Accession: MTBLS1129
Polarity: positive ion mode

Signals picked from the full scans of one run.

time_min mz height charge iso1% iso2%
9.66 625.388 3.0e3 - - -
9.67 236.070 3.3e3 - - -
9.68 166.106 5.7e3 - - -
9.70 405.256 7.6e3 - - -
9.74 444.335 3.3e3 - - -
9.75 217.107 8.2e3 - - -
9.76 746.571 2.2e3 - - -
9.77 664.458 2.3e3 - - -
9.77 217.104 7.9e3 - - -
9.77 806.561 2.9e3 - - -
9.79 768.547 2.0e3 - - -
9.80 190.107 2.1e3 - - -
9.81 245.099 2.0e3 - - -
9.82 248.059 3.3e3 - - -
9.82 832.580 2.7e3 1 49 -
9.82 744.590 2.1e3 - - -
9.82 133.073 1.9e3 - - -
9.86 247.167 2.0e3 - - -
9.87 810.596 4.5e3 1 44 -
9.87 163.098 2.7e3 - - -
9.88 664.465 2.3e3 1 37 -
9.89 416.363 4.0e3 1 29 -
9.90 217.107 7.9e3 - - -
9.91 247.167 2.1e3 - - -
9.92 230.144 1.9e3 - - -
9.92 190.107 1.9e3 - - -
9.94 236.073 4.0e3 - - -
9.97 217.107 7.9e3 - - -
10.00 218.151 2.4e3 - - -
10.00 338.346 1.1e4 - - -
10.00 141.000 6.6e3 - - -
10.00 316.933 6.5e3 - - -
10.00 280.096 6.2e3 - - -
10.00 270.049 4.0e3 - - -
10.00 132.055 4.0e3 - - -
10.00 382.314 3.5e3 - - -
10.00 225.197 2.9e3 - - -
10.01 123.091 1.2e4 - - -
10.01 620.436 4.8e3 - - -
10.01 832.580 2.6e3 - - -
10.01 669.414 2.1e3 - - -
10.01 166.106 5.6e3 - - -
10.01 236.073 4.8e3 - - -
10.01 788.617 2.9e3 - - -
10.02 220.023 5.5e3 - - -
10.02 806.561 2.5e3 - - -
10.02 235.043 2.5e3 - - -
10.03 664.465 2.5e3 1 45 -
10.03 664.456 2.2e3 - - -
10.04 577.412 2.4e3 - - -
10.04 301.075 1.8e3 - - -
10.05 230.141 2.5e3 - - -
10.06 354.286 2.2e3 - - -
10.06 447.384 2.0e3 1 38 -
10.07 664.456 2.2e3 - - -
10.08 787.602 6.9e3 - - -
10.08 385.346 2.6e3 1 38 -
10.09 190.107 2.0e3 - - -
10.10 230.144 2.1e3 - - -
10.13 472.364 1.8e3 - - -
10.14 217.104 7.8e3 - - -
10.14 669.421 1.9e3 - - -
10.15 806.570 3.0e3 - - -
10.16 218.151 2.5e3 - - -
10.16 354.282 2.0e3 - - -
10.17 139.097 2.1e3 - - -
10.18 217.107 8.0e3 - - -
10.18 220.023 4.9e3 - - -
10.18 669.412 1.9e3 1 42 -
10.19 248.055 3.7e3 - - -
10.20 532.386 7.2e3 - - -
10.22 430.378 8.3e3 1 24 -
10.22 850.551 2.8e3 - - -
10.22 788.616 2.5e3 - - -
10.22 664.456 2.4e3 1 39 -
10.24 444.329 3.5e3 - - -
10.25 762.587 1.9e3 - - -
10.26 247.167 2.8e3 - - -
10.28 230.141 2.0e3 - - -
10.29 220.026 4.4e3 - - -
10.41 220.026 4.6e3 - - -
10.41 664.456 2.0e3 - - -
10.42 139.097 2.4e3 - - -
10.43 664.464 2.3e3 - - -
10.44 493.317 1.1e4 - - -
10.44 236.073 4.9e3 - - -
10.44 247.167 2.4e3 - - -
10.48 220.023 5.1e3 - - -
10.48 164.118 2.9e3 - - -
10.48 189.113 2.8e3 - - -
10.48 218.151 2.5e3 - - -
10.48 190.959 1.9e3 - - -
10.49 147.931 1.1e4 - - -
10.49 312.151 2.3e3 - - -
10.49 137.107 3.6e3 - - -
10.50 164.116 3.3e3 - - -
10.50 152.118 2.9e3 - - -
10.50 312.327 8.2e3 - - -
10.50 141.000 8.2e3 - - -
10.50 370.358 8.1e3 - - -
10.50 310.313 7.8e3 - - -
10.50 316.932 6.2e3 - - -
10.50 167.995 6.0e3 - - -
10.50 280.097 3.8e3 - - -
10.50 382.316 3.2e3 - - -
10.50 339.348 2.6e3 - - -
10.50 147.089 2.4e3 - - -
10.50 122.096 1.9e3 - - -
10.51 138.103 9.0e3 - - -
10.51 150.102 6.2e3 - - -
10.51 274.273 3.8e3 - - -
10.52 109.076 5.6e3 - - -
10.53 97.077 7.8e3 - - -
10.53 126.068 2.5e3 - - -
10.55 149.081 4.7e3 - - -
10.55 139.099 2.2e3 - - -
10.56 100.112 4.3e3 - - -
10.56 199.188 3.7e3 - - -
10.56 171.185 2.0e3 - - -
10.57 185.115 7.8e3 - - -
10.57 220.026 2.4e3 - - -
10.57 338.341 3.3e3 1 29 -
10.58 279.096 1.0e4 - - -
10.58 254.141 4.8e3 - - -
10.58 316.931 3.7e3 - - -
10.58 437.193 3.0e3 1 30 -
10.58 164.116 2.5e3 - - -
10.58 318.926 2.4e3 - - -
10.58 166.107 1.3e4 - - -
10.58 229.141 1.2e4 - - -
10.58 149.931 9.6e3 - - -
10.58 123.965 6.9e3 - - -
10.58 301.076 5.5e3 - - -
10.58 326.876 5.5e3 - - -
10.58 62.931 3.9e3 - - -
10.58 447.905 3.0e3 - - -
10.58 425.214 2.7e3 1 22 -
10.58 176.118 2.2e3 - - -
10.58 377.177 2.1e3 - - -
10.59 576.409 1.3e4 1 23 -
10.59 236.073 1.1e4 - - -
10.59 532.383 9.9e3 - - -
10.59 148.088 9.3e3 - - -
10.59 713.440 8.5e3 - - -
10.59 189.114 6.4e3 - - -
10.59 204.124 4.7e3 - - -
10.59 162.102 4.3e3 - - -
10.59 177.113 3.8e3 - - -
10.59 191.129 3.7e3 - - -
10.59 441.297 3.6e3 - - -
10.59 190.107 3.4e3 - - -
10.59 175.098 2.8e3 - - -
10.59 605.439 2.6e3 - - -
10.59 90.977 2.2e3 - - -
10.59 472.365 1.9e3 - - -
10.59 620.436 1.0e4 - - -
10.59 110.071 6.0e3 - - -
10.59 213.114 3.7e3 - - -
10.60 816.580 1.2e4 1 51 -
10.60 309.088 9.3e3 - - -
10.60 709.582 8.7e3 - - -
10.60 291.888 8.0e3 - - -
10.60 858.584 7.5e3 - - -
10.60 306.892 6.9e3 - - -
10.60 830.560 1.3e4 - - -
10.60 721.471 1.2e4 - - -
10.60 784.866 1.1e4 - - -
10.60 328.897 1.0e4 - - -
10.60 771.042 9.8e3 - - -
10.60 722.503 8.9e3 - - -
10.60 860.612 7.6e3 - - -
10.60 738.524 6.7e3 - - -
10.61 785.070 1.3e4 - - -
10.61 753.540 1.2e4 - - -
10.61 743.528 1.2e4 - - -
10.61 378.751 1.2e4 - - -
10.61 364.257 1.2e4 - - -
10.61 838.625 1.2e4 - - -
10.61 336.218 1.1e4 - - -
10.61 383.787 1.1e4 2 49 -
10.61 805.073 1.1e4 - - -
10.61 346.257 1.1e4 - - -
10.61 773.059 1.1e4 - - -
10.61 257.939 1.1e4 - - -
10.61 766.044 1.0e4 - - -
10.61 837.609 1.0e4 - - -
10.61 456.757 9.1e3 - - -
10.61 361.272 8.9e3 - - -
10.61 461.803 8.7e3 - - -
10.61 476.747 8.4e3 - - -
10.61 216.950 8.0e3 - - -
10.61 781.060 8.0e3 - - -
10.61 450.735 7.8e3 - - -
10.61 473.734 7.8e3 - - -
10.61 385.276 7.7e3 - - -
10.61 784.064 7.6e3 - - -
10.61 822.636 6.6e3 - - -
10.61 382.751 6.5e3 - - -
10.61 492.344 5.8e3 - - -
10.61 739.456 5.7e3 - - -
